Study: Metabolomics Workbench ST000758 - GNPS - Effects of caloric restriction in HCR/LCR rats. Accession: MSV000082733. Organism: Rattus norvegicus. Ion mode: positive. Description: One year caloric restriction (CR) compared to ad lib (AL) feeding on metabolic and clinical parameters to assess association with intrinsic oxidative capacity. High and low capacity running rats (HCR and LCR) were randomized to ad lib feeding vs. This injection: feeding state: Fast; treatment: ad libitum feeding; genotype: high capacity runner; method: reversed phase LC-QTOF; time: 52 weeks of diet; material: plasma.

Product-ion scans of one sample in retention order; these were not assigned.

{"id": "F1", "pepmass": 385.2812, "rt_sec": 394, "masses": [385.2796, 368.3822, 376.2832, 367.3345, 59.0635, 162.9475, 81.0719, 136.9327, 199.1436, 194.0855], "heights": [100, 59, 40, 23, 16, 11, 10, 8, 3, 3]}

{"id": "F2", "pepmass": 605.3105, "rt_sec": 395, "masses": [605.3110, 575.3041, 369.3510, 370.3557, 117.0108, 428.2494, 347.1729, 570.4544, 427.2499, 147.1163, 428.2722, 441.2886, 161.1345], "heights": [100, 29, 12, 9, 4, 2, 2, 1, 1, 1, 1, 1, 1]}

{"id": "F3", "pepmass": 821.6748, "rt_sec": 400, "masses": [734.5664, 763.5917, 184.0739, 762.5883, 761.5812, 782.5659, 803.5706, 799.5448, 760.5908, 783.5740, 186.0815, 762.4980, 658.4213, 185.0760, 799.5724, 784.5587, 638.5255], "heights": [100, 48, 24, 9, 6, 5, 5, 5, 4, 3, 3, 3, 3, 3, 2, 2, 2]}

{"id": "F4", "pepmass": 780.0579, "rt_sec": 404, "masses": [780.0588, 504.3432, 478.3283, 760.5840, 505.3484, 577.5156, 651.9394, 479.3303, 184.0732, 761.5851, 651.4354, 739.4567, 578.5221, 638.9328, 369.3518, 370.3551, 666.2798, 777.5413], "heights": [100, 12, 8, 6, 4, 4, 4, 3, 3, 2, 2, 2, 2, 1, 1, 1, 1, 1]}

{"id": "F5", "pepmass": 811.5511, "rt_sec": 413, "masses": [184.0737, 185.0763, 808.9970, 125.0007, 184.9626, 525.3739, 524.3689, 86.0984], "heights": [100, 40, 24, 8, 5, 4, 3, 3]}

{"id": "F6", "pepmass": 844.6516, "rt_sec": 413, "masses": [786.5975, 844.6485, 184.0736], "heights": [100, 20, 11]}

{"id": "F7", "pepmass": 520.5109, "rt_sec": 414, "masses": [520.5048, 264.2702, 282.2751, 252.2708, 502.5031, 184.0742, 490.4981, 256.2657], "heights": [100, 96, 11, 10, 8, 7, 6, 5]}

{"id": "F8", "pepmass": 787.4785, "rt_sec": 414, "masses": [184.0738, 185.0766, 785.0757, 125.0006, 184.9623, 525.3730, 524.3688, 86.0985, 604.5358], "heights": [100, 42, 20, 8, 5, 5, 3, 3, 2]}

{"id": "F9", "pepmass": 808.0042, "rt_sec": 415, "masses": [787.6024, 786.5993, 184.0742, 788.6050, 185.0766], "heights": [100, 86, 43, 24, 5]}

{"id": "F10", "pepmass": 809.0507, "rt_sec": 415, "masses": [788.6019, 787.6001, 184.0732, 786.5973, 789.6070, 749.5027, 625.5157, 185.0766, 790.6124, 750.5089, 603.5310, 626.5177, 146.9809, 186.0777, 604.5186], "heights": [100, 100, 92, 53, 53, 40, 34, 13, 12, 12, 9, 8, 5, 4, 2]}

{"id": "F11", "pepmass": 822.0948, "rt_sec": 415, "masses": [811.6001, 810.6005, 184.0734, 822.0865, 788.6078, 812.5976, 813.6115, 773.5092, 786.6028, 787.5953, 774.5125, 649.5114, 814.6124, 789.6074, 650.5220, 526.3303, 185.0794, 808.5840], "heights": [100, 99, 51, 32, 26, 24, 23, 20, 20, 20, 18, 17, 16, 14, 10, 9, 7, 4]}

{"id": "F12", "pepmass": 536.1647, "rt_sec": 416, "masses": [536.1627, 281.0515, 503.1043, 415.0344, 519.1355, 299.0612, 326.9663, 341.0151, 147.0651, 149.0448, 221.0840, 223.0664, 359.0312, 265.0175, 344.9752, 73.0487, 207.0318, 297.0826], "heights": [100, 69, 30, 24, 22, 15, 11, 9, 7, 5, 5, 3, 2, 2, 2, 2, 2, 2]}

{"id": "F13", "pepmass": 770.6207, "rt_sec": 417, "masses": [369.3513, 184.0734, 735.5520, 370.3547, 367.2095, 367.3348, 717.5413, 349.1988, 753.5498, 629.5396, 147.1177, 383.3700, 331.1896, 161.1336, 385.2182, 243.2106, 371.3597], "heights": [100, 25, 8, 5, 4, 4, 4, 4, 4, 3, 3, 3, 3, 2, 2, 2, 2]}

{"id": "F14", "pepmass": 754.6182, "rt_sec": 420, "masses": [369.3523, 719.5595, 351.2172, 333.2064, 737.5681, 701.5480, 315.1962, 161.1332, 147.1172, 243.2113, 370.3574], "heights": [100, 37, 7, 6, 6, 6, 3, 3, 2, 2, 2]}

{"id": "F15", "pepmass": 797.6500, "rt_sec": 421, "masses": [797.6405, 184.0736, 786.5957, 749.5060, 787.6021, 625.5161, 738.5052, 788.5997, 789.6035, 502.3309, 779.6348, 185.0770, 614.5193, 790.6118, 370.3550], "heights": [100, 24, 20, 3, 2, 2, 1, 1, 1, 1, 1, 1, 1, 1, 1]}

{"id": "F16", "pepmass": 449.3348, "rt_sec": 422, "masses": [449.3362, 59.0632, 59.0748], "heights": [100, 61, 10]}

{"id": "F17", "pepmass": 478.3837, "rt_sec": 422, "masses": [88.1135, 478.3884, 461.1562, 364.3131], "heights": [100, 58, 3, 3]}

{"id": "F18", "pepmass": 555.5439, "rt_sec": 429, "masses": [537.5322, 265.2719, 266.2759, 555.5433, 264.2700, 267.2791, 535.5276, 519.5189, 370.3557, 283.2814, 284.2883, 253.2743, 254.2754, 517.5131, 282.2814], "heights": [100, 25, 23, 20, 13, 9, 7, 6, 5, 5, 4, 3, 3, 3, 3]}

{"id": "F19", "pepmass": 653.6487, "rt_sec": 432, "masses": [653.6550, 102.1285, 536.5276, 535.5167, 534.5255, 283.2583, 536.5481, 369.3411, 264.2721], "heights": [100, 45, 16, 15, 13, 7, 6, 5, 2]}

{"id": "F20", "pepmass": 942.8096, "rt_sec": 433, "masses": [534.5224, 552.5353, 264.2689, 784.5836, 516.5037, 889.6906, 860.5580, 942.8095, 504.5092, 907.6843], "heights": [100, 55, 9, 7, 5, 5, 5, 3, 3, 2]}

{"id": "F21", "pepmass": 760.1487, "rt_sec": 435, "masses": [184.0734, 185.0746, 758.1488, 741.6279, 125.0004, 579.5330, 631.3168], "heights": [100, 3, 3, 3, 3, 2, 2]}

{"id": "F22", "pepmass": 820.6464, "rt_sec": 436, "masses": [762.5994, 820.6349, 184.0739], "heights": [100, 43, 15]}

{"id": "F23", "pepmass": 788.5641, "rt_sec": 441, "masses": [184.0741, 786.0843, 125.0007, 524.3696, 86.0985, 184.9626, 605.5486, 504.3448], "heights": [100, 20, 6, 5, 3, 2, 2, 2]}

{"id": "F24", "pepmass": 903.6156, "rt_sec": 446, "masses": [903.6219, 799.5112, 219.1745, 816.6409, 850.7019, 743.4473, 564.3416, 362.1716, 742.4474, 632.3295, 686.3783, 788.6152, 363.1790, 581.3480, 217.1580, 249.1858, 346.1746, 688.3945], "heights": [100, 69, 46, 17, 13, 13, 12, 8, 8, 8, 8, 8, 6, 6, 5, 5, 4, 4]}

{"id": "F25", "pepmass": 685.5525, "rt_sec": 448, "masses": [383.3299, 685.5509, 369.3507, 667.5430, 317.2096, 299.2067], "heights": [100, 67, 31, 6, 4, 3]}

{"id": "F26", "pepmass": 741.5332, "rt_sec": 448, "masses": [741.5398, 370.3521, 369.3508, 706.5858, 373.1964, 371.3565, 372.3605, 688.5696, 337.2365, 338.2428, 319.2243, 670.5561, 301.2149, 302.2207, 336.2318, 303.2310, 367.3365, 304.2366], "heights": [100, 23, 14, 8, 6, 5, 3, 3, 3, 2, 2, 2, 1, 1, 1, 1, 1, 1]}

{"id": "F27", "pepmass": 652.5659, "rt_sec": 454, "masses": [102.1290, 369.3555, 311.2922, 297.2794, 535.5241, 617.6292, 617.5204, 243.2097, 370.3581, 100.1147, 635.4672, 383.3705, 369.3371, 161.1309, 147.1188, 88.1149, 635.4067, 59.0618], "heights": [100, 50, 25, 16, 14, 12, 12, 9, 9, 9, 9, 7, 7, 6, 4, 3, 3, 3]}

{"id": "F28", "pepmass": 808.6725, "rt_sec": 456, "masses": [808.6662, 790.6568, 88.1132, 628.6009, 184.0748, 369.3530, 749.5115, 610.5906, 773.6121, 625.5283, 264.2634, 791.6078, 748.5713, 491.3857, 262.2532, 773.6506, 603.5301, 509.3738], "heights": [100, 15, 7, 7, 6, 5, 4, 4, 2, 2, 2, 2, 2, 2, 2, 1, 1, 1]}

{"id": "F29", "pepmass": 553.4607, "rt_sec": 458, "masses": [369.3527, 535.5325, 553.4526, 535.4426, 264.2672, 265.2794, 287.2651, 161.1365, 189.1612, 175.1426, 265.2576, 441.2106, 282.2803, 151.1437, 149.1343, 497.2658, 369.3862], "heights": [100, 22, 13, 13, 8, 7, 6, 6, 4, 4, 4, 4, 3, 3, 3, 3, 2]}

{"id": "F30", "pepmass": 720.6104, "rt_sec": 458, "masses": [369.3505, 579.5309, 667.5389, 383.3295, 685.5515, 367.3348, 370.3526, 703.5596, 601.5138, 317.2129, 299.1982, 161.1319, 243.2094, 351.2191, 702.5691, 147.1170], "heights": [100, 47, 34, 21, 17, 10, 9, 5, 4, 4, 4, 3, 3, 3, 3, 2]}

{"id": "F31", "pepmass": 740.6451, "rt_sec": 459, "masses": [369.3512, 705.5757, 370.3541, 371.3573, 337.2368, 319.2253, 669.5582, 301.2158, 687.5657, 303.2299, 161.1318, 318.2159], "heights": [100, 31, 23, 17, 15, 9, 7, 6, 4, 3, 2, 2]}

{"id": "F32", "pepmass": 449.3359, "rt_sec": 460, "masses": [449.3374, 59.0626, 419.3106, 59.0875], "heights": [100, 77, 51, 3]}

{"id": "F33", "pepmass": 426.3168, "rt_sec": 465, "masses": [426.3204, 417.3125, 264.2675, 162.9442, 222.0153, 184.0757, 240.0389, 411.3180, 374.3701, 180.9754], "heights": [100, 21, 20, 10, 5, 5, 2, 2, 2, 1]}

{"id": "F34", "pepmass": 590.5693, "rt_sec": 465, "masses": [590.5659, 195.1221, 377.3322, 177.1113, 89.0585, 573.4723, 573.3168, 151.0904, 391.3456, 133.0867], "heights": [100, 30, 7, 4, 4, 3, 3, 3, 2, 2]}

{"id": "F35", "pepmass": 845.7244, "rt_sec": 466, "masses": [787.6680, 184.0730, 652.5966, 828.6951, 648.6277, 666.6271], "heights": [100, 17, 8, 5, 4, 2]}

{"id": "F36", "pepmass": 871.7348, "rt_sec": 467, "masses": [813.6777, 871.7346, 184.0731, 811.6510], "heights": [100, 18, 14, 2]}

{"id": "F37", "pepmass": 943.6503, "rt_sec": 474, "masses": [943.6518, 219.1743, 799.5082, 908.7068, 926.7241, 564.3434, 576.5031, 925.7123, 883.6458, 782.5125, 688.3901, 362.1689, 890.7309, 883.5437, 575.4995, 743.4399, 842.6786, 217.1594], "heights": [100, 54, 19, 18, 14, 9, 7, 7, 7, 6, 5, 5, 5, 5, 4, 4, 4, 4]}

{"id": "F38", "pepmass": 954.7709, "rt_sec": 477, "masses": [901.7239, 954.7620, 919.7282, 619.4734, 601.5230, 599.4982, 727.5615, 339.2903, 637.4771, 883.7199], "heights": [100, 46, 15, 8, 4, 3, 3, 2, 2, 2]}

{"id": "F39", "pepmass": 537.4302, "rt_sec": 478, "masses": [369.3510, 81.0723, 282.0460, 273.2548, 147.1193, 137.1334, 133.0987, 135.1163, 109.1023], "heights": [100, 8, 7, 6, 5, 5, 3, 2, 2]}

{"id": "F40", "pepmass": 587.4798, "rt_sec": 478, "masses": [369.3493, 587.4796, 552.5010, 314.2771, 313.2736, 367.3364, 147.1175, 219.1373, 161.1312, 570.5132, 135.1163, 243.2123, 257.2290, 370.3556, 287.2693, 175.1489, 247.2392, 149.1315], "heights": [100, 98, 51, 11, 11, 8, 6, 6, 6, 4, 4, 4, 3, 3, 3, 3, 3, 3]}

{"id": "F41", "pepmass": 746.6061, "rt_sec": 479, "masses": [369.3507, 746.5980, 693.5543, 325.2163, 711.5629, 343.2244, 161.1331, 727.5586], "heights": [100, 58, 21, 7, 5, 3, 2, 2]}

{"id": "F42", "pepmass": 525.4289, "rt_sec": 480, "masses": [369.3506, 508.5214, 525.4282, 184.0715, 147.1126, 149.1360, 119.0964, 161.1339], "heights": [100, 47, 19, 12, 11, 6, 5, 4]}

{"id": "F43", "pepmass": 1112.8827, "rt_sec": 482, "masses": [369.3508, 722.6047, 669.5560, 687.5675, 1112.8794, 301.2154, 319.2258, 367.3346, 537.4277, 370.3559, 721.5908, 704.5802, 547.4501, 686.5562, 535.4478, 525.4258], "heights": [100, 63, 37, 31, 19, 7, 6, 4, 3, 3, 3, 3, 2, 2, 2, 2]}

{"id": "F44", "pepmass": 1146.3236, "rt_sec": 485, "masses": [1146.3192, 355.0706, 371.0998, 429.0873, 1111.2865, 445.1196, 503.1036, 519.1425, 341.0182, 1095.2512, 281.0544, 1086.6349, 369.3511, 221.0907, 1142.6694, 297.0823, 794.1057, 415.0397], "heights": [100, 11, 11, 10, 10, 9, 3, 3, 3, 2, 2, 2, 1, 1, 1, 1, 1, 1]}

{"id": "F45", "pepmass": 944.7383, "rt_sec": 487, "masses": [944.7513, 909.7141, 575.5018, 577.5174, 891.6993, 653.4799, 891.7321, 795.6276, 601.5175, 599.5126, 927.7151, 647.4858, 927.7665, 926.7136, 313.2851, 601.5038, 645.4619, 629.4837], "heights": [100, 18, 16, 9, 8, 6, 6, 5, 4, 4, 4, 4, 3, 3, 3, 3, 2, 2]}

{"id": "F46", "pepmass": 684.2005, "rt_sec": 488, "masses": [684.2011, 429.0879, 341.0194, 355.0693, 221.0834, 281.0517, 359.0284, 267.0023, 400.9792, 489.0564, 295.1028, 207.0322, 147.0667, 445.1161, 370.3525, 324.9899, 149.0453, 384.3786], "heights": [100, 29, 14, 10, 5, 3, 3, 3, 2, 2, 2, 2, 1, 1, 1, 1, 1, 1]}

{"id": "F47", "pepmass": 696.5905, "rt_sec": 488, "masses": [696.5875, 369.3510, 661.5541, 679.5667, 367.3361, 293.2119, 311.2256, 161.1324, 370.3586, 243.2141, 147.1178, 577.5077, 149.1360, 233.2259, 581.5276, 109.1066, 257.2242, 694.3792], "heights": [100, 50, 11, 5, 4, 4, 3, 2, 2, 2, 1, 1, 1, 1, 1, 1, 1, 1]}

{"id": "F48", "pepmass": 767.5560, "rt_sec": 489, "masses": [767.5558, 398.3866, 397.3801, 370.3528, 732.5905, 369.3475, 399.2125, 743.5461, 335.2273, 336.2236, 317.2074, 732.6262, 318.2219, 135.1187, 714.5868, 578.5103, 750.5674, 257.2279], "heights": [100, 18, 16, 8, 8, 6, 6, 5, 4, 3, 3, 3, 2, 2, 2, 2, 2, 2]}

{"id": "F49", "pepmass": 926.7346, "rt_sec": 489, "masses": [926.7326, 891.6904, 873.6898, 575.4981, 549.4875, 613.4901, 873.7333, 589.4898, 909.6951, 635.4586, 793.6343, 908.7014, 611.4691, 573.5010, 909.7283, 908.7744, 791.6422, 615.4934], "heights": [100, 20, 16, 8, 5, 4, 4, 4, 3, 3, 2, 2, 2, 2, 2, 2, 1, 1]}

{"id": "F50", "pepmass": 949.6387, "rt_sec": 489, "masses": [949.6403, 219.1741, 311.1999, 889.6072, 255.1364, 820.4722, 932.6157, 199.0754, 764.4178, 876.5276, 578.5226, 876.5849, 820.4947, 876.5574, 889.6359, 896.7434, 203.1483, 630.4924], "heights": [100, 69, 25, 20, 19, 15, 14, 14, 11, 10, 9, 9, 9, 8, 8, 8, 5, 5]}

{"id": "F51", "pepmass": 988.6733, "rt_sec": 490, "masses": [932.6071, 988.6816, 219.1732, 953.7189, 311.2031, 876.5491, 255.1385, 928.6446, 369.3470, 932.6346, 820.4783, 671.4924, 935.7037, 603.5204, 935.7210, 928.5541, 876.5769, 577.5090], "heights": [100, 100, 55, 54, 52, 42, 34, 33, 27, 26, 19, 18, 16, 14, 13, 13, 13, 11]}

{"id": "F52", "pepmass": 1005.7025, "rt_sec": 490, "masses": [1005.7018, 932.6149, 311.2018, 876.5464, 219.1743, 820.4886, 255.1388, 367.2633, 952.7418, 727.5620, 764.4366, 764.4137, 423.3311, 988.6884, 952.8027, 988.7856, 199.0751, 604.5114], "heights": [100, 26, 17, 14, 11, 8, 8, 4, 4, 3, 3, 2, 2, 2, 2, 1, 1, 1]}

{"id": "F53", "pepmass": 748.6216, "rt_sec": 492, "masses": [748.6125, 369.3528, 695.5750, 397.3825, 713.5771, 731.6079, 713.6046, 395.3686, 370.3511, 287.2718, 615.5208, 731.4750, 327.2304, 345.2406, 731.5757, 259.2399, 688.5735, 371.3555], "heights": [100, 60, 27, 11, 10, 8, 6, 5, 4, 3, 3, 3, 3, 3, 2, 2, 2, 2]}

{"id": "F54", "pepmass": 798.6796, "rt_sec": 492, "masses": [780.6647, 798.6710, 618.6113, 391.2831, 264.2699, 600.6072, 636.6315, 739.5546, 149.0233, 763.6453, 763.5438, 602.6190, 738.5957, 369.3540, 780.5588], "heights": [100, 59, 42, 22, 21, 11, 8, 5, 5, 3, 2, 2, 2, 2, 2]}

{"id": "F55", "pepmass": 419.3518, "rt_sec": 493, "masses": [419.3573, 107.0508, 149.0589, 149.0245, 167.0744, 402.3399, 57.0766, 167.0605, 275.1711, 85.1008, 127.1467, 71.0870], "heights": [100, 70, 62, 34, 19, 16, 9, 8, 7, 5, 4, 3]}

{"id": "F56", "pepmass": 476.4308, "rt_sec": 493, "masses": [420.3625, 149.0593, 459.2809, 107.0480, 150.0646, 167.0701, 164.1157, 419.3573, 108.0518, 420.3405, 163.1183, 107.0555, 71.1042, 168.0745], "heights": [100, 78, 60, 42, 42, 40, 26, 21, 18, 16, 10, 8, 6, 3]}

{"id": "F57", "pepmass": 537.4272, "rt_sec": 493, "masses": [369.3528, 520.1365, 259.2350, 287.2868, 233.2253, 281.0476, 215.1817, 161.1350, 149.1319, 147.1156, 504.0888, 502.5080, 477.3162, 151.0726, 135.1213, 109.1003, 371.3344, 273.2611], "heights": [100, 6, 6, 6, 4, 4, 4, 4, 4, 4, 3, 3, 3, 3, 3, 3, 3, 2]}

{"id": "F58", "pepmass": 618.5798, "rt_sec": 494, "masses": [618.5707, 88.1141, 88.0785, 369.3558, 370.3655, 600.4974, 147.1122, 264.2650], "heights": [100, 68, 30, 28, 12, 10, 8, 3]}

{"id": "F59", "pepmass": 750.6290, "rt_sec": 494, "masses": [397.3827, 750.6310, 369.3507, 697.5837, 715.6064, 383.3665, 395.3682, 565.4558, 301.2181, 203.1818, 732.6393, 319.2295, 615.5192, 257.2250, 370.3589, 451.3470, 243.2121, 367.3321], "heights": [100, 53, 19, 13, 10, 5, 5, 5, 4, 3, 3, 3, 3, 3, 2, 2, 2, 2]}

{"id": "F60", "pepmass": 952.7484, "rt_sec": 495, "masses": [952.7491, 575.5004, 899.7017, 917.7164, 815.6992, 184.0750, 661.4857, 637.4784, 819.6609, 769.5984, 935.7313, 892.6429, 917.7589, 619.4527, 601.4955, 577.5294, 615.4979, 613.4781], "heights": [100, 35, 32, 17, 7, 6, 6, 4, 4, 3, 3, 3, 2, 2, 2, 2, 2, 2]}

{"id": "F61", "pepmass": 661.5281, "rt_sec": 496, "masses": [369.3532, 59.0653, 312.2950, 243.2084, 311.3001, 175.1474], "heights": [100, 14, 11, 8, 3, 2]}

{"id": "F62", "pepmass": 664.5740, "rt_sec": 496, "masses": [629.5461, 664.5831, 647.5471, 365.3066, 367.3242, 337.2698, 369.3496, 608.3770, 395.2677, 646.6158, 629.1857, 552.3208, 363.2841, 393.2948, 647.5754, 341.3105, 339.2990, 551.3430], "heights": [100, 51, 18, 11, 10, 9, 7, 7, 6, 5, 5, 4, 3, 3, 2, 2, 2, 2]}

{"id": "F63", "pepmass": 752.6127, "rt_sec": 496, "masses": [369.3511, 383.3645, 398.3852, 399.3906, 717.5958, 397.3763, 699.5845, 479.3774, 717.5353, 735.5789, 735.5362, 577.5153, 384.3666, 453.3465, 147.1188, 135.1172, 453.3683, 563.5010], "heights": [100, 94, 43, 32, 27, 22, 19, 15, 9, 8, 7, 7, 7, 6, 6, 6, 5, 5]}

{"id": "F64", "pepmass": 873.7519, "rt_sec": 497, "masses": [815.6959, 873.7478, 184.0731], "heights": [100, 16, 15]}

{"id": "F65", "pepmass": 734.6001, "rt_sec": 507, "masses": [369.3504, 717.5531, 349.2010, 331.1897, 699.5314, 383.3664, 184.0725, 381.3482, 699.5665, 257.2310, 149.1321, 313.1793, 399.3844, 175.1472, 685.5537, 161.1310, 203.1790, 233.2235], "heights": [100, 21, 10, 6, 5, 4, 4, 4, 4, 4, 4, 3, 3, 3, 3, 3, 2, 2]}

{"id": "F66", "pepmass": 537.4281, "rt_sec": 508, "masses": [369.3506, 147.1178, 243.2107, 151.0779, 161.1311, 287.2739, 175.1478, 233.2269, 81.0724], "heights": [100, 4, 4, 3, 2, 2, 2, 2, 2]}

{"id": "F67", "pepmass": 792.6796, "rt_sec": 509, "masses": [792.6810, 493.3862, 88.1136, 603.5336, 519.4062, 775.6248, 369.3504, 577.5040, 790.1309, 265.2489, 757.6318], "heights": [100, 21, 14, 8, 2, 1, 1, 1, 1, 1, 1]}

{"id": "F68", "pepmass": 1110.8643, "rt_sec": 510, "masses": [685.5569, 369.3503, 720.5843, 1110.8679, 317.2108, 703.5602, 758.6412, 1093.6283, 728.5547, 728.5833, 719.5414, 727.5812, 535.4131, 367.3397, 702.5450, 751.6254, 685.6122, 161.1333], "heights": [100, 76, 65, 28, 21, 13, 7, 6, 5, 5, 5, 4, 4, 4, 4, 4, 3, 3]}

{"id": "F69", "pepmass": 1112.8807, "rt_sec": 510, "masses": [369.3520, 722.6053, 687.5677, 1112.8772, 319.2273, 537.4319, 669.5573, 301.2155, 391.2795, 535.4465, 1095.7029, 367.3364, 705.5792], "heights": [100, 81, 31, 23, 13, 8, 7, 7, 3, 3, 3, 2, 2]}

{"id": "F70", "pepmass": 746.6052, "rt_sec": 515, "masses": [369.3501, 746.5969, 343.2238, 711.5761, 729.5713, 686.6006, 325.2094, 161.1317, 361.2286, 175.1454, 147.1171, 395.3701, 693.5411, 259.2424, 432.3438, 215.1820, 184.0728, 203.1798], "heights": [100, 83, 11, 8, 6, 5, 4, 4, 4, 4, 4, 4, 3, 3, 3, 3, 3, 3]}

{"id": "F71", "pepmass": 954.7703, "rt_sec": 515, "masses": [954.7715, 577.5184, 901.7245, 919.7309, 663.4918, 637.4804, 601.5248, 937.7396, 639.4941, 475.3409, 655.4981, 781.6343, 575.4985, 615.5019, 603.5347, 767.6173, 339.2933, 819.6272], "heights": [100, 33, 26, 18, 7, 6, 4, 4, 3, 3, 2, 2, 2, 2, 2, 2, 2, 2]}

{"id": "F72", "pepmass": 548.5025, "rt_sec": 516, "masses": [475.4124, 419.3521, 548.4994, 149.0598, 531.4098, 167.0706, 531.4701, 107.0505, 163.1111, 468.3877, 107.0772, 369.3399, 205.1228, 419.3840, 401.3341, 71.0870], "heights": [100, 91, 89, 39, 31, 20, 18, 16, 7, 7, 5, 5, 5, 2, 2, 2]}

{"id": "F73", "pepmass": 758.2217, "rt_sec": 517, "masses": [758.2173, 281.0500, 503.1051, 429.0883, 341.0156, 355.0718, 415.0361, 299.0616, 221.0839, 359.0262, 184.0720, 326.9641, 369.3466, 147.0643, 295.1020, 207.0314, 149.0448, 266.9969], "heights": [100, 14, 13, 9, 6, 5, 4, 3, 3, 2, 1, 1, 1, 1, 1, 1, 1, 1]}

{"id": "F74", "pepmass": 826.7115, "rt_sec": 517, "masses": [826.7053, 808.6969, 646.6469, 264.2705, 628.6284, 766.6099, 664.6568, 809.6822, 369.3452, 808.5834, 370.3452, 184.0727, 252.2828, 630.6461, 657.5618], "heights": [100, 98, 37, 22, 13, 7, 6, 5, 4, 4, 3, 3, 2, 2, 2]}
